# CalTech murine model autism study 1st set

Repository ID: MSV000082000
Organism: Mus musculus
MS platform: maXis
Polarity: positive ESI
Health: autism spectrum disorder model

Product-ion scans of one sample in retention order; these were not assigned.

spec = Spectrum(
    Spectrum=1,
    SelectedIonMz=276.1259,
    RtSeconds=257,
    mz_values=[86.0095,122.0287,141.0740,142.0738,143.0508,161.0235,173.9578,174.9673,189.0105,203.0077,229.0700,230.0896,230.1251,236.1362,240.0695,246.9178,271.2142,276.1254],
    intensity_values=[6,7,9,6,7,7,6,6,6,8,6,6,7,7,6,7,8,100]
)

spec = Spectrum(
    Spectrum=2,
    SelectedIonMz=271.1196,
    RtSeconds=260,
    mz_values=[76.0203,116.0161,130.0523,137.0845,144.0115,148.0764,162.0217,176.1081,179.0475,180.0476,191.1290,192.1013,192.1409,204.0988,216.1412,233.0576,234.1490,235.1509],
    intensity_values=[13,6,8,6,5,5,11,6,28,5,5,6,6,4,17,8,100,21]
)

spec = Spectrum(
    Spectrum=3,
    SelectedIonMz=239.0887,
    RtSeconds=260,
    mz_values=[89.0572,98.9784,116.9849,140.0014,140.1445,144.0504,146.0434,158.0167,158.9937,182.0659,185.0170,185.1365,201.0309,203.0277,203.1222,217.0534,224.0616,239.0893],
    intensity_values=[4,13,6,8,4,4,5,7,7,5,4,5,5,11,4,22,7,100]
)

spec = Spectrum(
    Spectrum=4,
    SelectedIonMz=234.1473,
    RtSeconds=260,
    mz_values=[99.9840,110.0556,111.0485,121.0643,128.9688,130.0613,136.0790,137.0855,148.0709,164.0675,175.0154,176.1078,182.0197,190.0194,192.1317,216.1395,217.1049,234.1492],
    intensity_values=[7,7,8,6,6,9,11,6,29,11,6,9,9,7,8,11,36,100]
)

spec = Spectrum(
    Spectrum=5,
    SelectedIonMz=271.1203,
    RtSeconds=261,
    mz_values=[76.0221,116.0148,137.0791,147.0678,148.0738,162.0173,163.1013,176.1081,179.0475,180.0511,188.1062,192.1389,215.0501,216.1364,233.0607,234.1484,235.1512,271.1241],
    intensity_values=[13,5,4,4,7,8,4,6,24,4,5,4,4,10,7,100,14,4]
)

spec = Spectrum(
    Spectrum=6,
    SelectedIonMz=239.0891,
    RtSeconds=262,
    mz_values=[98.9780,100.9885,112.9861,120.0801,125.0605,156.9726,158.0051,166.0898,173.0720,177.0069,192.0650,193.1050,199.0025,205.1778,214.0909,217.0095,217.0407,239.0883],
    intensity_values=[17,10,16,26,9,9,8,9,12,27,9,19,9,10,8,11,14,100]
)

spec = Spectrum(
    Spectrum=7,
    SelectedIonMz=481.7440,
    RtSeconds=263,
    mz_values=[86.0961,115.0890,134.0451,184.0702,185.0934,201.1621,213.1235,243.0444,247.1309,257.0505,341.1819,358.6867,401.2332,415.2248,415.7312,478.5564,480.1963,481.7426],
    intensity_values=[100,10,31,10,9,9,11,9,16,8,9,9,10,32,14,8,8,31]
)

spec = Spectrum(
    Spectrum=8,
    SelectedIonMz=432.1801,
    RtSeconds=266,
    mz_values=[84.0462,106.0563,157.0658,162.0231,179.0489,186.1053,200.1096,255.0631,257.0793,259.0653,285.0962,285.1257,286.1222,303.1299,307.1356,369.1366,429.2716,432.1786],
    intensity_values=[11,10,31,30,34,11,16,35,10,16,10,63,14,30,13,12,11,100]
)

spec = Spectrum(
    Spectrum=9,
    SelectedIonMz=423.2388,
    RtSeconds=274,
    mz_values=[85.0426,104.0505,112.0868,136.0610,165.8773,180.1111,208.1501,231.0975,237.0989,262.0603,294.8063,328.1553,328.6696,362.1906,367.0327,367.2367,420.8743,423.2386],
    intensity_values=[11,33,12,14,11,14,12,11,12,12,11,12,15,12,15,12,16,100]
)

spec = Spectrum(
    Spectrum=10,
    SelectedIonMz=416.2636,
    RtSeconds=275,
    mz_values=[81.0339,85.0267,97.0253,99.0794,126.0622,132.0128,141.0651,147.1015,185.1300,202.0433,211.1271,254.0751,257.1929,262.9358,271.0975,328.7028,387.4545,416.2614],
    intensity_values=[5,6,6,12,5,6,5,5,6,7,5,6,5,5,6,6,5,100]
)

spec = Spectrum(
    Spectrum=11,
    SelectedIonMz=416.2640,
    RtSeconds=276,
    mz_values=[84.0824,110.0662,120.0795,135.0022,167.0743,183.0869,235.0636,286.6844,300.9509,308.1431,321.1548,340.7918,345.1491,351.1199,398.0843,408.7053,414.6566,416.2635],
    intensity_values=[10,10,24,15,12,11,11,15,10,11,10,10,14,12,12,15,11,100]
)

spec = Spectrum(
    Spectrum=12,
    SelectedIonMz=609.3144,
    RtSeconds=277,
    mz_values=[129.1000,173.0959,196.1117,226.0908,308.0879,309.0883,311.1391,377.6814,506.2736,530.7637,547.7731,562.2742,575.2849,587.1013,591.1565,606.3299,606.9142,609.3130],
    intensity_values=[23,10,6,6,11,7,8,5,7,6,7,6,8,6,6,6,5,100]
)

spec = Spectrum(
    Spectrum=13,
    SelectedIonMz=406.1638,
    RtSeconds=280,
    mz_values=[76.0208,99.0801,130.0471,131.0503,144.0111,162.0253,174.0953,179.0503,181.0403,202.0865,233.0599,245.0576,259.1083,277.1213,308.0955,331.1392,404.2751,406.1665],
    intensity_values=[35,12,8,7,7,11,23,6,7,31,7,8,31,32,14,18,6,100]
)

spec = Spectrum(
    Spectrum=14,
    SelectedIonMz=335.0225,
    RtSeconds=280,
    mz_values=[128.0622,137.0238,151.1345,187.1420,201.0051,209.0692,228.0567,247.0974,255.0649,256.0693,261.1066,282.0662,291.1191,297.0646,327.2121,333.1070,333.1352,335.0202],
    intensity_values=[8,8,13,8,8,8,10,10,100,14,9,10,9,10,10,12,9,50]
)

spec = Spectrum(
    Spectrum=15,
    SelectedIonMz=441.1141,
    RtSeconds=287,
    mz_values=[87.0428,128.1048,187.0882,199.0258,251.0414,257.0684,260.1494,276.1230,289.0170,316.8451,332.2029,332.8864,339.2091,342.1945,347.1667,365.9848,410.3827,441.1148],
    intensity_values=[10,10,10,14,10,11,9,12,12,13,11,10,9,10,9,9,10,100]
)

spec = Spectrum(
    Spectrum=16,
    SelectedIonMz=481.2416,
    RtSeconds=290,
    mz_values=[97.0620,109.0623,173.1256,200.1109,215.1437,225.1718,227.1756,229.1557,269.1887,287.2012,305.2095,306.2156,308.0899,311.1337,335.1536,350.2010,464.1373,481.2438],
    intensity_values=[6,3,4,4,5,5,6,4,9,22,100,12,3,3,4,4,3,32]
)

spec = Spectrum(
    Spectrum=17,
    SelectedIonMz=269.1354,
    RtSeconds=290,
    mz_values=[117.9581,125.0281,131.0029,145.0965,148.0876,149.1352,150.0894,153.0315,155.0102,158.0466,166.1588,191.1009,209.0428,224.1666,229.1028,244.9644,260.0641,269.1323],
    intensity_values=[13,11,13,12,9,16,13,14,17,14,11,15,12,10,10,17,17,100]
)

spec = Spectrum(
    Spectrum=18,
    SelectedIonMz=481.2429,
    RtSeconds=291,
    mz_values=[120.0783,145.0371,145.1059,153.1264,169.1308,209.1281,248.0907,269.1882,270.1948,287.1999,288.2048,305.2118,306.2156,394.9948,439.0247,478.1566,479.2553,481.2424],
    intensity_values=[7,7,6,8,13,10,6,8,7,17,7,100,23,7,6,7,11,50]
)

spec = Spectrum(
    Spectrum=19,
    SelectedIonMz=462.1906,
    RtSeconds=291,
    mz_values=[136.0832,162.0211,177.0304,179.0474,179.1155,230.0751,230.1158,243.0496,254.0123,289.0452,308.0837,319.1843,330.6968,333.1478,371.8008,402.0519,403.6743,429.7050],
    intensity_values=[24,35,100,26,21,32,21,21,24,28,30,24,22,24,22,30,22,26]
)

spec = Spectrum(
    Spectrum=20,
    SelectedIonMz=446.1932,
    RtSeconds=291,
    mz_values=[85.0520,117.0732,129.0512,143.1168,162.0201,163.0246,214.1281,274.1062,299.1459,309.0945,343.1690,347.9068,371.1704,386.1629,404.2257,411.0229,439.1808,446.1916],
    intensity_values=[17,15,13,17,15,12,13,12,29,13,25,13,11,11,12,19,15,100]
)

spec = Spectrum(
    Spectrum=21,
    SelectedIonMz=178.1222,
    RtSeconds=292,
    mz_values=[98.9730,105.0665,119.0481,122.0346,141.0390,149.0082,149.0189,154.9389,155.0353,158.9882,160.0305,166.0339,173.0150,176.0428,178.1245],
    intensity_values=[8,11,24,15,12,10,10,14,18,7,5,13,18,15,100]
)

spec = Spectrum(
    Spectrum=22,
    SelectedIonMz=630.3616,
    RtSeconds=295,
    mz_values=[86.0944,141.1015,169.0957,173.1280,201.1250,256.1311,258.1420,285.1546,305.1628,308.0940,485.2719,515.6063,552.7695,584.3401,586.2294,602.0904,604.2936,630.3596],
    intensity_values=[5,4,6,22,13,8,11,5,9,5,4,4,4,7,5,4,5,100]
)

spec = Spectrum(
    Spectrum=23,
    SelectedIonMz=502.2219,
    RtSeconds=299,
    mz_values=[117.0685,120.0779,162.0195,179.0462,180.0468,221.1270,233.0592,308.0909,355.1707,377.6917,439.6682,448.2563,466.2605,467.2615,484.2072,484.2711,485.2335,502.2244],
    intensity_values=[5,5,13,29,5,5,7,100,10,5,5,5,31,14,23,5,5,11]
)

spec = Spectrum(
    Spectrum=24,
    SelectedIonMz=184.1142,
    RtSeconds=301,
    mz_values=[98.9792,99.9642,101.0407,134.9936,140.0049,141.9574,142.9674,143.0876,143.9614,144.9922,159.9707,160.0499,161.0992,161.1235,163.1155,165.1265,181.0813,184.1180],
    intensity_values=[8,9,14,8,8,38,10,37,13,18,17,8,53,8,16,11,12,100]
)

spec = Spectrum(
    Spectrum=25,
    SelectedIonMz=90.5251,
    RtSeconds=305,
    mz_values=[77.9983,78.9977,87.0036],
    intensity_values=[19,8,100]
)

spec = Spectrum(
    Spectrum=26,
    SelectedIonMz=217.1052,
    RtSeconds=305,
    mz_values=[129.9630,132.9611,138.0401,139.9995,142.9520,146.9981,150.9680,174.9450,174.9837,184.9524,198.0665,198.1452,198.9921,199.1310,207.1726,212.9823,217.1041],
    intensity_values=[11,12,14,29,11,6,10,10,19,13,9,17,5,9,13,6,100]
)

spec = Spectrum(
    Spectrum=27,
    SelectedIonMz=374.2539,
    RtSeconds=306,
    mz_values=[98.0641,127.1141,135.1150,144.1010,153.1070,153.1310,171.1369,179.0563,195.1399,210.9840,251.1646,295.0417,297.1706,298.1749,329.9070,358.1468,372.2399,374.2528],
    intensity_values=[3,3,11,4,4,7,3,3,4,3,3,3,4,3,3,3,5,100]
)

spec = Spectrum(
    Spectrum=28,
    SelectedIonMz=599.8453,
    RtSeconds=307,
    mz_values=[80.9518,120.0807,129.1011,155.0803,249.1259,254.1544,260.1960,277.1159,353.2141,384.2124,447.1823,470.3215,482.2701,535.5461,536.2806,596.8546,598.3040,599.8476],
    intensity_values=[6,7,11,10,9,8,7,6,7,6,11,8,8,6,7,6,7,100]
)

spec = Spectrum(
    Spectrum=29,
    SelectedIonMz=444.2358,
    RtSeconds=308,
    mz_values=[101.0726,120.0799,129.1006,158.1018,166.0865,181.0936,198.1313,199.1171,221.1266,222.1328,249.1221,250.1229,294.1807,320.1762,320.6772,321.1770,395.2103,444.2361],
    intensity_values=[11,34,28,18,13,18,11,13,100,18,84,19,15,77,62,14,11,42]
)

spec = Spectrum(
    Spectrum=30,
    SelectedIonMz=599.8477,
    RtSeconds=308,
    mz_values=[87.0557,120.0809,221.1252,249.1193,254.1543,342.2008,345.0274,383.4515,456.1968,460.2472,470.3349,491.2538,508.8039,554.1895,580.2298,582.2671,596.3872,599.8452],
    intensity_values=[10,26,18,10,13,10,10,9,11,10,11,10,10,9,12,11,9,100]
)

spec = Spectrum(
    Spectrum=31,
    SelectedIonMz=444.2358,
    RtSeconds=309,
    mz_values=[101.0718,120.0815,129.1017,162.0176,181.0976,186.0903,199.1075,221.1261,222.1307,249.1222,250.1249,294.1856,301.1576,308.0882,311.1707,320.1795,329.0915,444.2396],
    intensity_values=[11,36,32,17,16,13,29,100,20,82,20,15,24,17,15,50,14,23]
)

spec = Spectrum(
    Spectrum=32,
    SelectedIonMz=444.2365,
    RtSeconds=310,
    mz_values=[84.0831,120.0790,158.1008,158.9986,167.0669,178.1008,199.1049,221.1276,249.1167,294.1804,301.1554,317.0887,320.1782,320.6755,371.1315,379.0264,390.9398,434.2010],
    intensity_values=[16,19,16,14,14,14,20,100,23,14,31,13,85,17,19,13,16,15]
)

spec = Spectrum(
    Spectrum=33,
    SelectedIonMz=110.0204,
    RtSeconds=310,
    mz_values=[77.9986,86.0064,87.0043,90.9464,90.9859,96.0118,96.9998,98.9470,99.0121,99.9467,105.0170,107.0130],
    intensity_values=[22,35,100,12,20,29,23,14,23,19,29,19]
)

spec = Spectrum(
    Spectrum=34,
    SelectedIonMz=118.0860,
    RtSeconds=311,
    mz_values=[89.0163,118.0852],
    intensity_values=[13,100]
)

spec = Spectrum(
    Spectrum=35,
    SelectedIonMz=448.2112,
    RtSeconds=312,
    mz_values=[129.1004,130.0507,131.0710,134.0955,159.1251,172.1134,180.0434,199.9711,216.1380,259.0800,273.0823,275.0061,301.1627,302.1591,304.1515,430.1930,446.3598,448.2102],
    intensity_values=[9,27,8,10,13,11,8,8,12,10,10,8,54,14,9,13,24,100]
)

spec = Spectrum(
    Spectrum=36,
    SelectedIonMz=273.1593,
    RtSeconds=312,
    mz_values=[84.0800,114.0957,115.0527,127.0322,130.0848,136.9285,140.1052,144.0774,160.0165,163.1496,186.0973,190.0429,191.0667,211.1341,216.9814,253.1220,256.0130,273.1577],
    intensity_values=[15,22,12,12,13,12,18,12,13,15,19,16,16,13,13,12,12,100]
)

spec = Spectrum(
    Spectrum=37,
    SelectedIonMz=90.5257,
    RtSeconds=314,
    mz_values=[77.9979,79.0188,80.0081,82.9952,87.0040],
    intensity_values=[30,12,12,9,100]
)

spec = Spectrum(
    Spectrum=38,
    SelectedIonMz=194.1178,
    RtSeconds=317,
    mz_values=[103.0308,123.0584,135.0427,147.0690,148.9708,163.0519,166.0647,168.0690,176.0568,177.0271,177.1610,181.0618,194.1185],
    intensity_values=[7,11,5,11,10,9,6,8,9,17,14,8,100]
)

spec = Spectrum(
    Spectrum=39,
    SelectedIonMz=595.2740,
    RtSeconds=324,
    mz_values=[488.2146,500.2104,518.2236,519.2310,536.2341,537.2333,554.2455,555.2491,556.2440,572.2598,573.2648],
    intensity_values=[3,6,10,6,26,7,100,25,9,16,2]
)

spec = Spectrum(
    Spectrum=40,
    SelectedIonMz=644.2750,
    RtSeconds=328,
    mz_values=[355.6972,384.6537,441.8275,480.2790,500.2191,516.1812,518.2323,522.2703,536.2333,537.2443,554.2452,555.2613,558.2498,563.2422,572.2541,573.2525,600.2540,638.6828],
    intensity_values=[2,2,3,4,3,3,11,3,15,6,100,15,3,3,13,3,3,3]
)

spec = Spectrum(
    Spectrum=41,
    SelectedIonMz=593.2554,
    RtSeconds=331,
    mz_values=[516.2053,534.2205,535.2224,552.1559,552.2310,553.2354,554.2375,555.2344,570.2410,571.2480,572.2534],
    intensity_values=[4,12,5,2,100,32,11,3,30,9,5]
)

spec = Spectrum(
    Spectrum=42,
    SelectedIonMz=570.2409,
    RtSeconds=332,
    mz_values=[162.0253,163.9699,307.2424,353.2512,500.2454,516.2056,524.2391,534.2146,542.2341,552.2303,552.7346,553.2380,554.2349,554.2832,555.2444,568.1627,568.2043,570.2397],
    intensity_values=[3,9,4,4,5,6,5,11,4,43,4,17,3,6,4,4,6,100]
)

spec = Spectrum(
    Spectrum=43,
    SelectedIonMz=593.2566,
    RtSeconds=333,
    mz_values=[478.2618,516.2068,534.2224,535.2181,536.2164,552.2294,553.2322,554.2366,555.2475,556.2277,570.2418,571.2397,572.2459,574.2450],
    intensity_values=[2,6,18,4,3,100,32,15,5,2,44,10,5,3]
)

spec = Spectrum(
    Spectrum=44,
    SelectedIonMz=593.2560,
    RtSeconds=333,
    mz_values=[431.0536,516.2166,518.2404,534.2172,535.2203,536.2320,537.2315,552.2297,553.2334,554.2479,555.2463,556.2332,569.7078,570.2426,571.2418,572.2414,588.2480,591.2579],
    intensity_values=[2,4,3,10,7,4,3,100,30,27,6,3,3,43,9,8,3,3]
)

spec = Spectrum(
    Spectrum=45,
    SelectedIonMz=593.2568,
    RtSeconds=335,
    mz_values=[421.1125,462.2473,500.2073,516.1984,518.2302,520.2188,534.2206,535.2401,536.2321,537.2478,552.2283,553.2330,554.2450,555.2468,556.2446,570.2393,571.2428,572.2538],
    intensity_values=[7,6,11,7,11,6,15,7,22,10,100,14,64,22,9,54,13,9]
)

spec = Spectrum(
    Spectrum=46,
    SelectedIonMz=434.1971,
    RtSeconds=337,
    mz_values=[76.0218,127.1087,130.0514,142.0832,179.0429,180.0586,185.1028,202.1236,231.1268,237.1461,264.1696,289.1536,305.1504,308.0856,360.1734,376.1012,416.3212,434.1984],
    intensity_values=[42,13,12,18,19,15,21,28,21,15,12,13,21,15,18,13,15,100]
)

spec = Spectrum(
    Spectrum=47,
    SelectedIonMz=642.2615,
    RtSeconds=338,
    mz_values=[84.0451,201.1232,287.1368,292.0526,327.2046,416.9142,488.2171,534.2194,552.2337,553.2347,554.2217,555.2343,569.7808,570.2425,571.2480,590.4709,636.5208,640.3613],
    intensity_values=[6,5,5,4,4,5,9,10,100,29,11,6,4,14,7,5,4,7]
)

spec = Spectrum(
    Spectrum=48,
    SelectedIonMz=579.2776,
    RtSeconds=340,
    mz_values=[84.0815,502.2281,503.2308,520.2396,521.2457,522.2459,522.3063,538.1965,538.2516,539.2537,540.2682,542.2494,556.2614,557.2105,557.2632,558.2726,559.2704,579.2828],
    intensity_values=[3,26,7,40,8,5,4,5,100,31,8,4,67,4,18,12,6,5]
)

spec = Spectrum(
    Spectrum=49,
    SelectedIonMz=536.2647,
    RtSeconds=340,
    mz_values=[148.0016,212.1117,329.9616,359.0272,409.2322,410.2678,411.2557,426.8303,478.2235,479.2656,480.2678,502.2360,503.2403,518.2496,519.2577,520.2399,522.2311,536.2677],
    intensity_values=[69,9,9,9,10,9,31,9,8,9,17,38,16,45,9,42,10,100]
)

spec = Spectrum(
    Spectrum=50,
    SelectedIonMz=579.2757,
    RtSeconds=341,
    mz_values=[130.0497,262.0680,433.2099,462.2707,502.2222,503.2336,520.1186,520.2390,521.2446,536.2284,538.2510,539.2579,540.2499,542.2538,556.2592,557.2582,558.2604,576.6453],
    intensity_values=[6,6,6,6,40,11,8,30,18,6,100,24,11,7,80,32,8,7]
)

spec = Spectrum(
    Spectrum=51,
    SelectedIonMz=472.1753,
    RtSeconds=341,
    mz_values=[129.0544,131.0438,136.0615,165.0925,222.0975,224.0882,240.1066,241.1046,277.0103,294.0772,325.1199,343.1021,343.1301,345.1505,375.6532,445.0948,455.2405,472.1727],
    intensity_values=[7,7,8,100,18,10,22,10,7,7,68,9,10,7,7,8,10,53]
)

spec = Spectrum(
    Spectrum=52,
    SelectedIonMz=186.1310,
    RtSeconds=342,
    mz_values=[84.9582,98.9740,109.0988,127.0892,142.0858,143.0087,143.9980,145.0057,145.1021,146.0161,152.9573,156.9841,158.0038,163.0248,163.1148,164.0247,164.0598,186.1338],
    intensity_values=[12,43,12,10,12,17,15,11,19,25,9,13,11,14,100,17,9,50]
)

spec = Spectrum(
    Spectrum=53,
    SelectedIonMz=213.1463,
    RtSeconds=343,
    mz_values=[121.0065,130.0826,131.9283,132.0537,132.9546,137.0562,146.9943,167.0812,171.0875,172.9610,190.9955,191.9756,193.0559,193.9715,195.1225,195.1424,197.1513,213.1451],
    intensity_values=[6,7,4,7,7,8,3,8,8,5,5,6,5,5,11,8,11,100]
)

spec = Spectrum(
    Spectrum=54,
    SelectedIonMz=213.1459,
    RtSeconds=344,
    mz_values=[120.9954,124.0856,126.9845,131.0012,131.0438,135.1098,149.0587,149.9599,170.0589,172.9594,173.9595,173.9813,181.0026,181.0967,183.1062,189.9799,195.1370,213.1456],
    intensity_values=[6,5,5,7,9,4,6,5,8,6,5,6,13,6,7,5,3,100]
)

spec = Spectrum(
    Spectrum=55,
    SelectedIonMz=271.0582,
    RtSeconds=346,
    mz_values=[97.9888,135.1168,144.0701,154.0163,159.1125,184.1319,187.0446,194.9813,202.0138,215.0671,216.0470,217.0874,248.0090,253.2042,255.1602,258.1404,260.1304,271.0591],
    intensity_values=[7,7,8,9,9,7,7,9,9,15,7,7,7,7,8,10,11,100]
)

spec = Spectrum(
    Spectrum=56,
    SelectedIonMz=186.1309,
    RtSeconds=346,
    mz_values=[79.0233,89.0416,98.0402,98.9752,99.0619,116.9772,121.0307,128.9886,134.9941,144.0146,144.9909,145.1030,146.0512,162.9935,163.1135,164.0259,181.1247,186.1311],
    intensity_values=[10,10,11,19,11,11,10,17,11,14,11,43,14,11,100,11,14,56]
)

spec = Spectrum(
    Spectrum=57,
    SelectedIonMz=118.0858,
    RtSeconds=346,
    mz_values=[117.0700,118.0858],
    intensity_values=[12,100]
)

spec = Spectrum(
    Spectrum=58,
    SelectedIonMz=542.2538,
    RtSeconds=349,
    mz_values=[145.1020,148.0027,179.0521,308.0901,309.0995,395.1908,492.2844,498.4863,498.9849,499.5080,500.4916,503.2378,507.4997,510.0029,521.2617,524.2462,539.2828,540.2543],
    intensity_values=[6,7,10,100,10,8,6,11,7,6,6,8,8,10,14,17,18,8]
)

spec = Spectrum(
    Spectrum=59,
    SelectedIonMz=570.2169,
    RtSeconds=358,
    mz_values=[253.1956,265.1770,355.2626,411.2227,514.1735,516.1913,516.2639,517.1897,518.1841,518.2178,533.2007,534.2065,536.2147,552.2058,554.2494,563.2610,563.3259,570.2213],
    intensity_values=[13,9,13,7,12,75,9,29,9,8,8,30,9,37,28,12,8,100]
)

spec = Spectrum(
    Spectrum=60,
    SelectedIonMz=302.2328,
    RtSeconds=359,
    mz_values=[85.0288,85.0826,125.0406,135.1198,143.0840,152.0759,176.0810,185.1328,199.1532,212.1385,233.1181,243.1628,250.1435,253.1277,261.1241,272.1484,296.1335,300.1095],
    intensity_values=[100,33,39,36,38,41,34,27,36,38,29,26,38,33,27,38,35,36]
)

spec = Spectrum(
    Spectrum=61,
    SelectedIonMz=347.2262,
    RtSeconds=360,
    mz_values=[88.0336,121.0634,123.0774,135.1189,149.0955,155.1116,157.1016,175.1112,183.1118,189.1221,195.1014,229.1961,237.1631,265.1653,267.8640,293.2086,311.2225,329.2108],
    intensity_values=[28,44,33,29,26,23,25,26,31,31,29,36,26,23,26,100,56,66]
)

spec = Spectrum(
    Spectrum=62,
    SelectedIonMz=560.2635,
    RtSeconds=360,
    mz_values=[136.0633,241.1269,299.1392,317.0913,321.2658,390.1235,414.2174,465.3128,475.5684,502.1973,503.2119,524.2360,525.2471,542.2654,554.2457,557.2409,558.2418,560.2613],
    intensity_values=[3,4,5,4,6,4,4,4,4,4,7,8,4,5,4,13,21,100]
)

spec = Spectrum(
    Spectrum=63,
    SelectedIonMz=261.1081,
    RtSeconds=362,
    mz_values=[109.0984,127.1101,130.0774,133.1044,137.1005,138.9938,158.9972,161.0951,167.9940,176.0280,177.0096,179.1049,197.1161,198.1169,225.1436,237.0207,243.1581,244.1630],
    intensity_values=[29,77,10,12,13,13,10,20,12,13,10,58,100,19,44,13,86,15]
)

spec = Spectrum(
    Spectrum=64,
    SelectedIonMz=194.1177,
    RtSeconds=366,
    mz_values=[87.0792,89.0632,105.0668,108.0591,129.1725,129.9640,133.0659,133.0972,135.0428,149.9335,151.0990,167.0436,169.9490,169.9881,180.9948,185.0179,194.1193],
    intensity_values=[5,7,8,6,9,7,5,5,21,8,8,5,5,7,4,4,100]
)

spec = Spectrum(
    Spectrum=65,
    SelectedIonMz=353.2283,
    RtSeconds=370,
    mz_values=[83.0474,83.0871,109.0940,149.1022,163.1092,189.0784,189.1262,191.1077,231.1481,236.0711,287.1946,296.1536,320.2066,323.9533,339.8833,351.1951,351.2200,353.2296],
    intensity_values=[8,9,10,14,8,7,8,10,10,15,9,9,8,9,9,8,11,100]
)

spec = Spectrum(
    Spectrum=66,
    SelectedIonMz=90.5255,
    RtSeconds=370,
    mz_values=[77.9989,87.0044,88.0036],
    intensity_values=[15,100,8]
)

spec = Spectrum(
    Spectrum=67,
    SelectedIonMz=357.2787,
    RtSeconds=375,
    mz_values=[159.1197,175.8761,193.1131,195.1226,213.1372,215.1790,216.1898,222.1584,249.1850,260.1289,298.0776,305.1304,312.0242,339.2436,345.1853,355.1454,355.2039,357.2813],
    intensity_values=[10,10,11,10,11,9,9,9,10,11,16,11,15,14,12,10,13,100]
)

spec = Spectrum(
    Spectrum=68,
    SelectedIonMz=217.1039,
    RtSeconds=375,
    mz_values=[97.0997,135.0797,158.0143,175.9516,182.9876,189.1064,192.0079,193.0185,217.1033],
    intensity_values=[8,15,10,6,15,14,9,11,100]
)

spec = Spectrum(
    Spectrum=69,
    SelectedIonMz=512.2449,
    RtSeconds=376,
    mz_values=[119.0848,133.0998,162.0277,187.1539,233.0588,237.1316,280.1734,281.1838,295.1161,365.1850,366.1940,367.1860,383.2037,437.2082,456.3096,462.2728,510.2679,512.2449],
    intensity_values=[13,10,9,16,17,17,12,10,9,18,14,9,23,15,14,22,23,100]
)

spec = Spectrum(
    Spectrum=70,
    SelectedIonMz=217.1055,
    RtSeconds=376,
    mz_values=[84.9591,151.9361,157.0080,172.0405,179.0086,180.0160,183.0093,186.0820,189.0890,194.0056,199.1239,205.1218,217.1035],
    intensity_values=[7,10,11,6,13,5,11,10,13,7,8,4,100]
)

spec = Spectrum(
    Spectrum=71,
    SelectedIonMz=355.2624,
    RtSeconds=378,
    mz_values=[121.1037,122.1034,123.0838,135.1173,145.1013,154.0025,157.0331,159.1167,160.1225,161.1294,177.1665,181.1261,185.1312,193.9424,203.1877,319.2518,329.9715,355.2660],
    intensity_values=[18,14,14,22,16,17,15,29,14,24,14,21,14,15,15,20,15,100]
)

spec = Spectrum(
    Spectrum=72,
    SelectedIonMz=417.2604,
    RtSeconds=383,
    mz_values=[93.0746,106.0786,120.0810,175.0055,231.1401,253.1573,274.1131,307.9460,341.2469,342.2560,359.2625,360.2589,361.1067,379.3011,387.7469,397.3131,414.9600,417.2612],
    intensity_values=[3,4,3,3,3,3,4,3,3,3,3,3,3,3,3,5,3,100]
)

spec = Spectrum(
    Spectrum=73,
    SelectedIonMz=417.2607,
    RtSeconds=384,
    mz_values=[117.0085,144.1093,170.9782,233.0795,233.1033,237.1797,281.9572,337.1912,341.0675,349.0822,379.0674,385.2782,392.7428,394.6979,397.3036,408.1926,415.2106,417.2621],
    intensity_values=[10,13,17,10,10,12,11,13,11,12,13,10,12,10,11,10,17,100]
)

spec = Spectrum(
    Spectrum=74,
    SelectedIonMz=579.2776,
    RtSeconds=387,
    mz_values=[83.0879,179.0490,502.2306,503.2307,520.2435,521.2440,522.2930,536.2413,536.3105,538.2516,539.2576,540.2639,542.2362,546.2436,556.2602,557.2646,558.2567,559.2661],
    intensity_values=[2,2,24,5,16,13,3,4,2,100,23,4,2,3,61,23,5,3]
)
